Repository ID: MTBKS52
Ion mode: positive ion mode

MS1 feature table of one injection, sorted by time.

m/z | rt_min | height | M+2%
788.202 | 5.14 | 9.1e0 | -
802.242 | 5.15 | 2.4e1 | -
171.994 | 5.15 | 1.0e1 | -
139.038 | 5.15 | 2.1e0 | -
609.201 | 5.17 | 3.0e0 | -
111.990 | 5.18 | 1.6e1 | -
110.019 | 5.18 | 1.7e1 | -
102.100 | 5.18 | 5.1e0 | -
111.517 | 5.18 | 5.1e0 | -
730.218 | 5.18 | 2.0e0 | -
154.997 | 5.19 | 1.6e1 | -
114.971 | 5.19 | 1.5e1 | -
169.982 | 5.21 | 1.3e1 | -
126.960 | 5.21 | 6.3e0 | -
258.883 | 5.21 | 5.1e0 | -
786.188 | 5.22 | 6.1e0 | -
183.960 | 5.22 | 4.1e0 | -
263.975 | 5.23 | 1.6e1 | -
123.046 | 5.23 | 1.3e1 | -
452.021 | 5.23 | 2.0e0 | -
172.001 | 5.23 | 9.1e0 | -
112.018 | 5.25 | 2.3e1 | -
861.181 | 5.26 | 1.9e1 | -
100.509 | 5.26 | 1.2e1 | -
149.956 | 5.26 | 6.1e0 | -
634.083 | 5.28 | 1.2e1 | -
829.200 | 5.29 | 1.8e1 | -
139.995 | 5.29 | 1.2e1 | -
495.432 | 5.29 | 2.4e1 | -
590.077 | 5.29 | 1.7e1 | -
592.056 | 5.30 | 3.3e1 | -
987.270 | 5.30 | 3.0e1 | -
1009.214 | 5.30 | 1.0e1 | -
466.112 | 5.30 | 5.1e0 | -
955.259 | 5.31 | 2.7e1 | -
137.991 | 5.31 | 5.1e0 | -
301.079 | 5.33 | 9.1e0 | -
186.959 | 5.34 | 3.3e1 | -
126.955 | 5.36 | 8.1e0 | -
100.012 | 5.38 | 3.0e0 | -
185.125 | 5.40 | 8.3e0 | -
113.019 | 5.40 | 4.1e0 | -
137.970 | 5.40 | 4.1e0 | -
592.046 | 5.40 | 3.0e0 | -
156.968 | 5.40 | 1.0e1 | -
836.288 | 5.41 | 4.1e0 | -
100.509 | 5.42 | 1.2e1 | -
111.521 | 5.43 | 6.9e0 | -
117.965 | 5.43 | 5.2e0 | -
158.006 | 5.45 | 2.0e1 | -
114.976 | 5.45 | 1.1e1 | -
141.001 | 5.45 | 4.1e0 | -
414.151 | 5.45 | 2.0e0 | -
719.224 | 5.45 | 1.6e1 | -
102.032 | 5.45 | 4.2e0 | -
111.983 | 5.46 | 2.0e1 | -
112.956 | 5.46 | 9.1e0 | -
125.968 | 5.46 | 5.1e0 | -
494.127 | 5.47 | 1.0e1 | -
154.998 | 5.48 | 1.3e1 | -
130.013 | 5.48 | 6.1e0 | -
112.521 | 5.49 | 7.1e0 | -
112.017 | 5.50 | 2.1e1 | -
744.237 | 5.50 | 1.3e1 | -
143.961 | 5.50 | 9.9e0 | -
101.504 | 5.50 | 5.1e0 | -
745.211 | 5.50 | 1.1e1 | -
182.192 | 5.50 | 5.1e0 | -
711.184 | 5.51 | 8.1e0 | -
116.974 | 5.52 | 7.1e0 | -
236.941 | 5.52 | 5.1e0 | -
102.013 | 5.52 | 5.1e0 | -
771.216 | 5.53 | 2.1e1 | -
115.968 | 5.53 | 1.5e1 | -
114.967 | 5.53 | 9.0e0 | -
142.967 | 5.53 | 8.1e0 | -
124.961 | 5.53 | 5.1e0 | -
153.142 | 5.53 | 3.0e0 | -
180.983 | 5.53 | 2.0e0 | -
158.005 | 5.54 | 2.0e1 | -
110.020 | 5.54 | 1.7e1 | -
175.166 | 5.54 | 3.0e0 | -
111.982 | 5.55 | 2.1e1 | -
802.236 | 5.55 | 2.1e1 | -
113.018 | 5.55 | 7.1e0 | -
101.011 | 5.55 | 3.0e0 | -
710.244 | 5.56 | 2.0e0 | -
130.011 | 5.57 | 7.1e0 | -
143.958 | 5.59 | 1.0e1 | -
127.975 | 5.59 | 3.0e0 | -
139.987 | 5.60 | 1.3e1 | -
102.037 | 5.61 | 4.5e0 | -
159.967 | 5.61 | 1.4e1 | -
112.019 | 5.62 | 2.5e1 | -
114.972 | 5.64 | 1.5e1 | -
102.016 | 5.64 | 5.1e0 | -
171.994 | 5.65 | 5.1e0 | -
115.962 | 5.67 | 1.6e1 | -
182.986 | 5.67 | 9.5e0 | -
110.022 | 5.68 | 2.4e1 | -
